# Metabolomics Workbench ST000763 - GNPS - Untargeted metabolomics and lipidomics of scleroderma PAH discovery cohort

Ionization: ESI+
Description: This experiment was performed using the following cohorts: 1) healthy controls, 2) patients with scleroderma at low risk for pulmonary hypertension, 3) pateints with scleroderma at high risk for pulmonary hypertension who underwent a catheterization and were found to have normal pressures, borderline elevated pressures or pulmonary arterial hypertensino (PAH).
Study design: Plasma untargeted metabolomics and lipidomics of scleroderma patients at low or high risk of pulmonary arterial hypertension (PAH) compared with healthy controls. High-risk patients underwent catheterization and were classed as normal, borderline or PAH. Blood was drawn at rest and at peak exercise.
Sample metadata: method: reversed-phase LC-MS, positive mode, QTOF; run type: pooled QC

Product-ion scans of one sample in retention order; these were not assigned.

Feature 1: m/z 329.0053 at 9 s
TOP (> 50 %) at m/z 98.9835, 252.9962, 329.0020.
HIGH (15–50 %) at m/z 174.9913, 176.9851, 250.9977.
MID (4–15 %) at m/z 268.9377, 270.1436.
LOW (≤ 4 %) at m/z 162.9372, 242.1442.

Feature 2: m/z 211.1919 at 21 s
TOP (> 50 %) at m/z 88.1093.
HIGH (15–50 %) at m/z 88.0739, 98.9806, 127.0509, 151.0706, 165.0845, 169.0983, 193.0779.
MID (4–15 %) at m/z 165.0421, 193.1226.

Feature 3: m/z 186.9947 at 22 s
TOP (> 50 %) at m/z 104.9924.
HIGH (15–50 %) at m/z 112.8950, 186.9946.

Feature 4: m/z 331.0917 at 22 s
TOP (> 50 %) at m/z 114.8922, 166.9495.
HIGH (15–50 %) at m/z 112.8960, 136.9419, 248.7805, 270.8277, 272.8257, 331.0914.
MID (4–15 %) at m/z 249.0145, 249.0410.

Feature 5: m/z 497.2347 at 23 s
TOP (> 50 %) at m/z 136.9402, 218.9432, 316.9195.
HIGH (15–50 %) at m/z 234.9164, 300.9472, 332.8945, 398.9221, 497.2339.
MID (4–15 %) at m/z 414.8951.
LOW (≤ 4 %) at m/z 436.9985.

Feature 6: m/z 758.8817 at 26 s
TOP (> 50 %) at m/z 578.8970, 758.8803.
HIGH (15–50 %) at m/z 218.9423, 300.9459, 316.9194, 398.9249, 480.9323, 496.8953, 660.9004.
MID (4–15 %) at m/z 136.9398.

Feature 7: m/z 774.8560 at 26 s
TOP (> 50 %) at m/z 316.9193, 496.9017, 578.9047, 774.8535.
HIGH (15–50 %) at m/z 218.9406, 332.8933, 414.9000, 480.9202, 594.8813, 676.8888.

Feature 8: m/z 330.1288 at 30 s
TOP (> 50 %) at m/z 330.1272.
HIGH (15–50 %) at m/z 149.0237, 182.0630.
MID (4–15 %) at m/z 91.0562, 149.0705, 205.0870, 277.2159, 295.2260, 297.1458, 313.1436.

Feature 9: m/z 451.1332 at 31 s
TOP (> 50 %) at m/z 451.1329.
MID (4–15 %) at m/z 390.9799, 415.3023, 433.3162.
LOW (≤ 4 %) at m/z 340.2828, 368.8536, 390.9561, 391.0006, 416.3221, 434.2148.

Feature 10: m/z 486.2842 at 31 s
TOP (> 50 %) at m/z 100.1135, 486.2841.
HIGH (15–50 %) at m/z 387.1810.
MID (4–15 %) at m/z 83.0874, 105.0710.
LOW (≤ 4 %) at m/z 55.0579, 121.0655, 267.1228, 484.7395.

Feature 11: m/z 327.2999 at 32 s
TOP (> 50 %) at m/z 98.9847, 100.1121, 327.3008.
HIGH (15–50 %) at m/z 174.9921, 228.1929, 250.9980.
MID (4–15 %) at m/z 152.0602, 215.0272, 251.0466, 310.1452.

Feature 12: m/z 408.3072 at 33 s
TOP (> 50 %) at m/z 326.2082, 355.2619, 373.2780, 408.3103.
HIGH (15–50 %) at m/z 149.0243, 250.1762, 266.1494, 309.2560, 310.2380, 337.2522.

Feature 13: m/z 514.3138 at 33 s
TOP (> 50 %) at m/z 514.3147.
HIGH (15–50 %) at m/z 100.1133, 415.2118.
MID (4–15 %) at m/z 119.0861.
LOW (≤ 4 %) at m/z 55.0575, 83.0868, 135.0805, 281.1379, 295.1163, 512.6790.

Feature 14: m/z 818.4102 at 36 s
TOP (> 50 %) at m/z 415.2108, 432.2377.
HIGH (15–50 %) at m/z 387.1802, 818.4102.
MID (4–15 %) at m/z 119.0858, 281.1378, 404.2063.
LOW (≤ 4 %) at m/z 135.0803.

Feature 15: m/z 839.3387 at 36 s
TOP (> 50 %) at m/z 453.1669.
HIGH (15–50 %) at m/z 425.1358, 839.3385.

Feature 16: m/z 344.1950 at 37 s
TOP (> 50 %) at m/z 59.0628, 327.0069, 327.0778, 344.1950.
HIGH (15–50 %) at m/z 85.0297, 98.9856, 174.9914, 201.0555, 250.9992, 286.1433.

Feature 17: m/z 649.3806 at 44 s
TOP (> 50 %) at m/z 235.1806.
HIGH (15–50 %) at m/z 649.3843.
MID (4–15 %) at m/z 299.1413, 337.1063, 438.1939, 453.1771, 514.3127, 613.3409, 616.1765, 631.1639.

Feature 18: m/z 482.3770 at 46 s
TOP (> 50 %) at m/z 429.3335, 447.3481, 465.3588, 482.3744.
HIGH (15–50 %) at m/z 401.3408, 411.3273.
MID (4–15 %) at m/z 383.3307, 387.3185, 419.3530, 437.3733.

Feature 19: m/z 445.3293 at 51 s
TOP (> 50 %) at m/z 59.0623.
HIGH (15–50 %) at m/z 102.1244, 220.9680, 325.1575, 333.0964, 346.0083, 346.0269, 410.3284, 428.3129, 428.3442.

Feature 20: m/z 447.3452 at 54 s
TOP (> 50 %) at m/z 365.1352, 447.3413.
HIGH (15–50 %) at m/z 100.1143, 411.3206, 429.3358.
MID (4–15 %) at m/z 313.2633, 365.1750, 387.1776, 401.3647, 412.2932.

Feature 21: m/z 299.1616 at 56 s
TOP (> 50 %) at m/z 299.1621.
HIGH (15–50 %) at m/z 239.1324.
MID (4–15 %) at m/z 130.9387, 187.0002, 281.2442.
LOW (≤ 4 %) at m/z 196.9211, 198.1160, 221.1432, 225.1878, 243.0529.

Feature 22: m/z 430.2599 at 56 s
TOP (> 50 %) at m/z 88.1127, 430.2572.
HIGH (15–50 %) at m/z 88.0771.
MID (4–15 %) at m/z 100.1103.
LOW (≤ 4 %) at m/z 118.1242, 189.1549, 251.1301, 412.3311, 413.2063, 413.3182.

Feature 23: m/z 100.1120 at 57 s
TOP (> 50 %) at m/z 55.0576, 83.0877, 100.1146.
MID (4–15 %) at m/z 53.0427.

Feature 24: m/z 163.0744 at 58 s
TOP (> 50 %) at m/z 77.0398, 105.0340, 163.0756.
MID (4–15 %) at m/z 51.0257.
LOW (≤ 4 %) at m/z 79.0518, 102.9689, 103.0083, 147.0945.

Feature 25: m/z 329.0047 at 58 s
TOP (> 50 %) at m/z 98.9845, 329.0044.
HIGH (15–50 %) at m/z 174.9905, 250.9947, 253.0003.
MID (4–15 %) at m/z 80.9764, 208.8711.
LOW (≤ 4 %) at m/z 311.2113.

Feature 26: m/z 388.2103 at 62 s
TOP (> 50 %) at m/z 388.2115.
HIGH (15–50 %) at m/z 371.3170.
MID (4–15 %) at m/z 88.1146, 100.1126, 129.0577, 259.1909, 328.0793, 343.1562, 371.2248, 371.2776.

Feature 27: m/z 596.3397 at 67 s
TOP (> 50 %) at m/z 267.1723, 596.3378.
HIGH (15–50 %) at m/z 184.0729, 256.3018, 579.4081.
MID (4–15 %) at m/z 98.9845, 155.0452, 211.1088, 284.1976, 313.1418.

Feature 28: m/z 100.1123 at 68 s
TOP (> 50 %) at m/z 55.0577, 83.0874, 100.1137.
LOW (≤ 4 %) at m/z 53.0412.

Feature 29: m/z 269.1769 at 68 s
TOP (> 50 %) at m/z 98.9839, 100.9887, 213.1132, 269.1790.
HIGH (15–50 %) at m/z 155.0447, 157.0478, 212.1123.
MID (4–15 %) at m/z 99.9875, 156.0507, 251.2037.

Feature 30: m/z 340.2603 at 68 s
TOP (> 50 %) at m/z 74.0981, 340.2637.
HIGH (15–50 %) at m/z 213.1383.
MID (4–15 %) at m/z 158.9951, 209.0973, 239.1021, 241.1579, 255.1414, 305.2388, 323.2213.

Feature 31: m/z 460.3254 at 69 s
TOP (> 50 %) at m/z 460.3302.
HIGH (15–50 %) at m/z 100.1121.
MID (4–15 %) at m/z 83.0927, 119.0875.
LOW (≤ 4 %) at m/z 123.0772, 389.3329.

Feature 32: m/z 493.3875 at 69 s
TOP (> 50 %) at m/z 256.2981, 364.1773, 475.3820, 493.3842.
HIGH (15–50 %) at m/z 420.2341, 476.2913.
MID (4–15 %) at m/z 419.2462, 439.3719, 457.3518, 457.3759.

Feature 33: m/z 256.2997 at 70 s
TOP (> 50 %) at m/z 256.2993.
MID (4–15 %) at m/z 57.0733, 60.0839.
LOW (≤ 4 %) at m/z 58.0682, 71.0877, 85.1026.

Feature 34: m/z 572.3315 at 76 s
TOP (> 50 %) at m/z 256.2996, 257.3029, 572.3327.
HIGH (15–50 %) at m/z 184.0728.

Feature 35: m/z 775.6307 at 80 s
TOP (> 50 %) at m/z 256.3000, 775.6288.
HIGH (15–50 %) at m/z 616.1772.
LOW (≤ 4 %) at m/z 715.2804.

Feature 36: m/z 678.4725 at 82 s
TOP (> 50 %) at m/z 678.4768.
HIGH (15–50 %) at m/z 618.1811.
MID (4–15 %) at m/z 618.3094, 661.4545.
LOW (≤ 4 %) at m/z 133.0849, 177.1116, 184.0738, 291.2314, 335.2559, 617.1799.

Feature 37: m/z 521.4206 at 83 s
TOP (> 50 %) at m/z 184.0739, 503.3317.
HIGH (15–50 %) at m/z 104.1080, 185.0770.
MID (4–15 %) at m/z 86.0982, 105.1113, 125.0003, 338.2773.
LOW (≤ 4 %) at m/z 444.2587, 519.6830.

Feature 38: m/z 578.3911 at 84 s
TOP (> 50 %) at m/z 520.3382.
MID (4–15 %) at m/z 184.0732, 502.3270, 578.3900.
LOW (≤ 4 %) at m/z 104.1082.

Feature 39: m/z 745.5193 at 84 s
TOP (> 50 %) at m/z 256.2985, 257.3034.
MID (4–15 %) at m/z 745.5239.
LOW (≤ 4 %) at m/z 646.1839, 686.3180.

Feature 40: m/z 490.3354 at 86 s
TOP (> 50 %) at m/z 88.1134.
HIGH (15–50 %) at m/z 88.0768.

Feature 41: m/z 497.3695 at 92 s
TOP (> 50 %) at m/z 184.0735, 479.3319.
HIGH (15–50 %) at m/z 104.1084, 185.0766.
MID (4–15 %) at m/z 86.0985, 105.1115, 125.0003, 314.2776.
LOW (≤ 4 %) at m/z 420.2586, 495.7609.

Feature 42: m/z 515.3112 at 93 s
TOP (> 50 %) at m/z 515.3120.
MID (4–15 %) at m/z 104.1077, 313.2696, 431.1830, 478.3291, 485.7747.
LOW (≤ 4 %) at m/z 162.9482, 316.9526, 419.1851, 478.2608.

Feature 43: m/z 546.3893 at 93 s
TOP (> 50 %) at m/z 184.0736.
HIGH (15–50 %) at m/z 104.1084, 528.3428.
MID (4–15 %) at m/z 125.0002.
LOW (≤ 4 %) at m/z 86.0982, 166.0628, 258.1095, 363.2903, 469.2718, 544.6119.

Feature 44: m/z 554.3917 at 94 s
TOP (> 50 %) at m/z 496.3379.
MID (4–15 %) at m/z 184.0731, 478.3269, 554.3908.
LOW (≤ 4 %) at m/z 104.1074.

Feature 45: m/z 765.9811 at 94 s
TOP (> 50 %) at m/z 518.3181.
HIGH (15–50 %) at m/z 459.2462, 765.9838.
MID (4–15 %) at m/z 256.3015.
LOW (≤ 4 %) at m/z 519.3257.

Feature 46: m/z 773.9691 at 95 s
TOP (> 50 %) at m/z 518.3234, 534.2968.
HIGH (15–50 %) at m/z 773.9698.
MID (4–15 %) at m/z 184.0732, 459.2501, 475.2105, 496.3393, 515.8240, 519.3340, 615.1723.

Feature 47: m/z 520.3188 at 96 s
TOP (> 50 %) at m/z 184.0720, 461.2527.
HIGH (15–50 %) at m/z 104.1076, 460.2512, 502.3285.
MID (4–15 %) at m/z 124.9971, 315.2853, 503.2438.
LOW (≤ 4 %) at m/z 337.2713, 518.3282.

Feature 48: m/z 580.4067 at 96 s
TOP (> 50 %) at m/z 184.0726, 522.3551.
MID (4–15 %) at m/z 497.3405, 563.3272.
LOW (≤ 4 %) at m/z 104.1080, 256.2988, 281.1685, 496.3342, 504.3389.

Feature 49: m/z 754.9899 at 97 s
TOP (> 50 %) at m/z 496.3390, 518.3185, 754.9871.
HIGH (15–50 %) at m/z 459.2509.
MID (4–15 %) at m/z 104.1086, 184.0731, 478.3265.
LOW (≤ 4 %) at m/z 462.2847, 497.3525, 519.3251.

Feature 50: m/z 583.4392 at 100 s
TOP (> 50 %) at m/z 496.3380.
MID (4–15 %) at m/z 184.0735, 478.3264, 525.3626.

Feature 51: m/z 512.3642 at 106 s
TOP (> 50 %) at m/z 512.3600.
HIGH (15–50 %) at m/z 184.0732, 495.3998.
MID (4–15 %) at m/z 185.0752, 186.0771, 327.2005, 441.3768, 459.3836, 477.3932, 494.3499.

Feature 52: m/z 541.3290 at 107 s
TOP (> 50 %) at m/z 541.3264.
MID (4–15 %) at m/z 104.1078, 504.3454, 505.4252, 523.4354.
LOW (≤ 4 %) at m/z 281.2511, 317.2726, 457.2002, 506.4327, 511.7893.

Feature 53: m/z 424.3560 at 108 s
TOP (> 50 %) at m/z 407.3365, 424.3592.
HIGH (15–50 %) at m/z 155.0096, 239.1471, 304.2177, 407.2563.
MID (4–15 %) at m/z 89.0628, 133.0863, 323.1893, 325.2852.

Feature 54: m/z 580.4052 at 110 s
TOP (> 50 %) at m/z 522.3558.
HIGH (15–50 %) at m/z 580.3986.
MID (4–15 %) at m/z 184.0737, 504.3455.
LOW (≤ 4 %) at m/z 104.1075.

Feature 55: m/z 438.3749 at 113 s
TOP (> 50 %) at m/z 319.1941.
HIGH (15–50 %) at m/z 239.1482, 266.2837, 378.2316, 420.2875, 421.3503, 438.3781.
MID (4–15 %) at m/z 133.0842, 284.2914, 320.1948.

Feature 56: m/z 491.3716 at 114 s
TOP (> 50 %) at m/z 491.3722.
MID (4–15 %) at m/z 211.1293, 239.1595, 275.1965, 303.2285, 431.3137.
LOW (≤ 4 %) at m/z 100.1191, 101.1155, 209.1161, 431.2471.

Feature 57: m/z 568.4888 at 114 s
TOP (> 50 %) at m/z 510.3556.
MID (4–15 %) at m/z 184.0737, 492.3454.
LOW (≤ 4 %) at m/z 104.1073, 568.4887.

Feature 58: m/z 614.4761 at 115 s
TOP (> 50 %) at m/z 614.4713.
HIGH (15–50 %) at m/z 532.3370.
MID (4–15 %) at m/z 334.1688, 415.2549, 451.2160, 473.2601, 579.4859, 597.4562.
LOW (≤ 4 %) at m/z 133.0862, 561.4738.

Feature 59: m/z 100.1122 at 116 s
TOP (> 50 %) at m/z 55.0579, 83.0878, 100.1142.
MID (4–15 %) at m/z 53.0431.

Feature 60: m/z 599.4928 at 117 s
TOP (> 50 %) at m/z 59.0629, 319.1959, 512.3600.
HIGH (15–50 %) at m/z 104.1062, 184.0718, 492.3322, 510.3127, 510.3522, 511.3447, 539.3510.

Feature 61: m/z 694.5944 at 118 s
TOP (> 50 %) at m/z 694.5967.
HIGH (15–50 %) at m/z 184.0733, 579.5325, 636.4193.
MID (4–15 %) at m/z 100.1123, 577.4835.
LOW (≤ 4 %) at m/z 473.2664, 529.3258, 532.3387, 595.4988.

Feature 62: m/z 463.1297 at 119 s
TOP (> 50 %) at m/z 207.0309, 223.0636, 281.0513.
HIGH (15–50 %) at m/z 266.9974, 297.0842, 355.0688, 371.0959.
MID (4–15 %) at m/z 149.0463, 446.1215, 463.1314.

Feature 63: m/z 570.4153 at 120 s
TOP (> 50 %) at m/z 512.3593.
HIGH (15–50 %) at m/z 511.3575.
MID (4–15 %) at m/z 104.1077, 184.0726, 371.2263, 494.3500, 511.2770, 540.3158, 553.4265.
LOW (≤ 4 %) at m/z 185.0740.

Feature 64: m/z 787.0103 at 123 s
TOP (> 50 %) at m/z 256.2996.
HIGH (15–50 %) at m/z 184.0739, 473.2619, 532.3425, 787.0057.
MID (4–15 %) at m/z 532.3174, 755.9741.

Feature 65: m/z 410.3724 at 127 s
TOP (> 50 %) at m/z 410.3725.
HIGH (15–50 %) at m/z 59.0634.
MID (4–15 %) at m/z 100.1148, 393.2855.
LOW (≤ 4 %) at m/z 83.0848, 84.0827, 177.0890, 311.1738, 369.2042, 375.3228.

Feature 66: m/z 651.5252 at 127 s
TOP (> 50 %) at m/z 184.0727, 651.5262.
MID (4–15 %) at m/z 59.0631, 185.0761, 607.3857.
LOW (≤ 4 %) at m/z 124.9971, 591.3667, 591.3995.

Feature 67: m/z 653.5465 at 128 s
TOP (> 50 %) at m/z 653.5443.
MID (4–15 %) at m/z 59.0634, 295.1940, 552.4344.
LOW (≤ 4 %) at m/z 184.0723, 185.0753, 296.2010, 533.2717, 551.4322, 612.4984.

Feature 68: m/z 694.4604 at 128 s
TOP (> 50 %) at m/z 694.4588.
HIGH (15–50 %) at m/z 100.1127, 184.0726, 574.4173, 579.5325, 634.4308.
MID (4–15 %) at m/z 573.4131, 577.4767.
LOW (≤ 4 %) at m/z 559.4667, 636.4274.

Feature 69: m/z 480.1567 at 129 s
TOP (> 50 %) at m/z 223.0634, 281.0515, 297.0821, 463.1291.
HIGH (15–50 %) at m/z 207.0318, 355.0713, 371.1019, 445.1149, 480.1593.
MID (4–15 %) at m/z 266.9975.

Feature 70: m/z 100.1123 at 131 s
TOP (> 50 %) at m/z 55.0578, 83.0875, 100.1138.
MID (4–15 %) at m/z 53.0419.

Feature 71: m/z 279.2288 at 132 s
TOP (> 50 %) at m/z 98.9755, 149.0233, 201.0466.
HIGH (15–50 %) at m/z 158.9954, 159.0325, 219.0554, 279.2330.
MID (4–15 %) at m/z 205.0885, 219.0159, 219.0908.

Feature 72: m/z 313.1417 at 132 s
TOP (> 50 %) at m/z 91.0551, 149.0237, 295.1947.
HIGH (15–50 %) at m/z 205.0883.
MID (4–15 %) at m/z 121.0378, 296.2221.
LOW (≤ 4 %) at m/z 65.0428, 81.0720, 239.0651, 296.1602.

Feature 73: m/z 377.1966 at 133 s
TOP (> 50 %) at m/z 295.1945, 377.1978.
HIGH (15–50 %) at m/z 256.9647.
MID (4–15 %) at m/z 317.1834, 336.2224.
LOW (≤ 4 %) at m/z 256.3032, 294.1415, 304.8961, 319.1849.

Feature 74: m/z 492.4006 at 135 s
TOP (> 50 %) at m/z 363.1745, 475.2959, 475.3773.
HIGH (15–50 %) at m/z 141.0173, 251.1989, 307.1091, 419.2379, 433.2716, 439.3536, 457.3684.

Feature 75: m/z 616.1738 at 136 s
TOP (> 50 %) at m/z 616.1766.
MID (4–15 %) at m/z 557.1627.
LOW (≤ 4 %) at m/z 337.2341, 498.1462, 614.2012.

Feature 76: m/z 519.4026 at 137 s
TOP (> 50 %) at m/z 519.4040.
MID (4–15 %) at m/z 459.1973, 460.2528, 501.3894, 502.3909.
LOW (≤ 4 %) at m/z 239.1675, 301.2107, 405.2854, 459.2772, 502.4089.

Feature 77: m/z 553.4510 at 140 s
TOP (> 50 %) at m/z 553.4564.
HIGH (15–50 %) at m/z 59.0631.
MID (4–15 %) at m/z 184.0727, 450.2708, 493.2865.
LOW (≤ 4 %) at m/z 452.3140, 454.4056, 493.3340, 535.4302, 536.4447.

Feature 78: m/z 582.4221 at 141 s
TOP (> 50 %) at m/z 524.3699.
MID (4–15 %) at m/z 184.0731, 506.3594, 582.4232.
LOW (≤ 4 %) at m/z 104.1078.

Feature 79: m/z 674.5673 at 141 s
TOP (> 50 %) at m/z 674.5695.
HIGH (15–50 %) at m/z 184.0731.
MID (4–15 %) at m/z 100.1133, 491.3645, 614.1800, 614.4177, 615.3563, 616.1730.
LOW (≤ 4 %) at m/z 575.3971, 633.4454.

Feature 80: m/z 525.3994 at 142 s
TOP (> 50 %) at m/z 184.0735, 507.3641.
HIGH (15–50 %) at m/z 104.1080, 185.0765.
MID (4–15 %) at m/z 86.0977, 105.1110, 125.0004, 342.3090, 523.7006.
LOW (≤ 4 %) at m/z 448.2911.

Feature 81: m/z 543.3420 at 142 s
TOP (> 50 %) at m/z 543.3431.
MID (4–15 %) at m/z 104.1077, 506.3632, 513.8086.
LOW (≤ 4 %) at m/z 162.9465, 341.3085, 459.2166, 503.2465, 504.8016, 506.2948.

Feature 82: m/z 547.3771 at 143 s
TOP (> 50 %) at m/z 488.2829.
HIGH (15–50 %) at m/z 487.2794.
MID (4–15 %) at m/z 104.1081, 146.9821, 342.3084.
LOW (≤ 4 %) at m/z 105.1109, 341.3061.

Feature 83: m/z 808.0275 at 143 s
TOP (> 50 %) at m/z 546.3510.
HIGH (15–50 %) at m/z 487.2774, 808.0319.
LOW (≤ 4 %) at m/z 547.3460.

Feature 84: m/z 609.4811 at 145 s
TOP (> 50 %) at m/z 327.2268.
HIGH (15–50 %) at m/z 551.3928.
MID (4–15 %) at m/z 184.0737, 489.3229, 574.4601, 592.4644.
LOW (≤ 4 %) at m/z 185.0761, 524.3720, 556.4348, 591.4562.

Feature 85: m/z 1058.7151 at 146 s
TOP (> 50 %) at m/z 1058.7180.
HIGH (15–50 %) at m/z 546.3559.
MID (4–15 %) at m/z 548.3588, 562.3176, 562.3347, 998.6381, 1040.6410, 1047.7302.
LOW (≤ 4 %) at m/z 104.1087, 487.2843.

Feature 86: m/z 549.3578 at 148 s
TOP (> 50 %) at m/z 549.3617.
HIGH (15–50 %) at m/z 490.2853.
MID (4–15 %) at m/z 489.2841, 489.3171, 531.4412.
LOW (≤ 4 %) at m/z 100.1135, 104.1060, 445.3542, 491.3683, 517.3588.

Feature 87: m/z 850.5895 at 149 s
TOP (> 50 %) at m/z 850.5853.
HIGH (15–50 %) at m/z 546.3533, 791.4547.
MID (4–15 %) at m/z 184.0713, 465.2328, 487.2767, 568.3397, 667.4701.
LOW (≤ 4 %) at m/z 790.4808, 832.4916.

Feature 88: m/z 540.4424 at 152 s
TOP (> 50 %) at m/z 523.4288, 540.4481.
HIGH (15–50 %) at m/z 505.4245.
MID (4–15 %) at m/z 100.1137, 133.0857, 327.2033, 469.4040, 480.2029, 487.4149.
LOW (≤ 4 %) at m/z 459.4217.

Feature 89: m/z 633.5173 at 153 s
TOP (> 50 %) at m/z 633.5188.
MID (4–15 %) at m/z 59.0631.
LOW (≤ 4 %) at m/z 353.1999, 355.2144, 534.3487, 573.3427, 615.4279, 615.4535, 616.1754, 631.5085.

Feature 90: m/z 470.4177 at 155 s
TOP (> 50 %) at m/z 417.3683, 470.4199.
HIGH (15–50 %) at m/z 100.1133, 309.2073, 435.3838, 453.3871.
MID (4–15 %) at m/z 383.3231, 391.3598, 407.3825, 429.2848.

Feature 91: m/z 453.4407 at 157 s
TOP (> 50 %) at m/z 453.4375.
HIGH (15–50 %) at m/z 100.1127, 354.3374, 436.3569, 436.3791.
MID (4–15 %) at m/z 133.0859, 239.1493, 240.1512, 417.3793, 436.4207.

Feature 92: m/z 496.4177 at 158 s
TOP (> 50 %) at m/z 184.0751, 496.4251.
HIGH (15–50 %) at m/z 283.1721, 443.3833, 452.3627, 461.3931, 478.3314, 479.3951.
MID (4–15 %) at m/z 338.3077, 433.4022.

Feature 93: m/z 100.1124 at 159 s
TOP (> 50 %) at m/z 55.0575, 83.0874, 100.1140.
LOW (≤ 4 %) at m/z 53.0425.

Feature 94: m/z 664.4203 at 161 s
TOP (> 50 %) at m/z 664.4257.
HIGH (15–50 %) at m/z 184.0732.
LOW (≤ 4 %) at m/z 344.3140, 552.2319, 577.4181, 611.4841, 629.4115, 629.4948, 662.3061.

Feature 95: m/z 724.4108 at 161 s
TOP (> 50 %) at m/z 724.4036.
HIGH (15–50 %) at m/z 88.1139, 541.3915, 664.4472, 665.3898.
MID (4–15 %) at m/z 88.0802, 646.3792, 662.2589, 664.3781, 680.3085.

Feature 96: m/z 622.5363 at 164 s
TOP (> 50 %) at m/z 184.0740, 622.5334.
HIGH (15–50 %) at m/z 100.1134.
MID (4–15 %) at m/z 481.3530, 505.4143, 523.4407, 562.3834, 577.4822.
LOW (≤ 4 %) at m/z 83.0864, 439.3418.

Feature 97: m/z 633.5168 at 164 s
TOP (> 50 %) at m/z 633.5174.
MID (4–15 %) at m/z 59.0627.
LOW (≤ 4 %) at m/z 299.1445, 353.1921, 355.2122, 498.1483, 513.3256, 571.1584, 616.1724, 631.4567.

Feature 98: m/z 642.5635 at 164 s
TOP (> 50 %) at m/z 642.5652.
HIGH (15–50 %) at m/z 281.2474.
MID (4–15 %) at m/z 245.2243, 263.2357, 299.2584, 317.2667, 625.5003.
LOW (≤ 4 %) at m/z 326.3186, 362.2369, 625.4803.

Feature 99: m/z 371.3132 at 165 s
TOP (> 50 %) at m/z 59.0626, 354.3413.
HIGH (15–50 %) at m/z 88.1094, 100.1146, 101.1119, 129.0568, 259.1878, 336.2689.
MID (4–15 %) at m/z 147.0647, 230.1481.

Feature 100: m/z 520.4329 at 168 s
TOP (> 50 %) at m/z 503.4095.
HIGH (15–50 %) at m/z 279.2300, 467.3913.
MID (4–15 %) at m/z 184.0725, 223.1690, 239.1643, 251.1989, 391.2838, 485.3866, 485.4038.
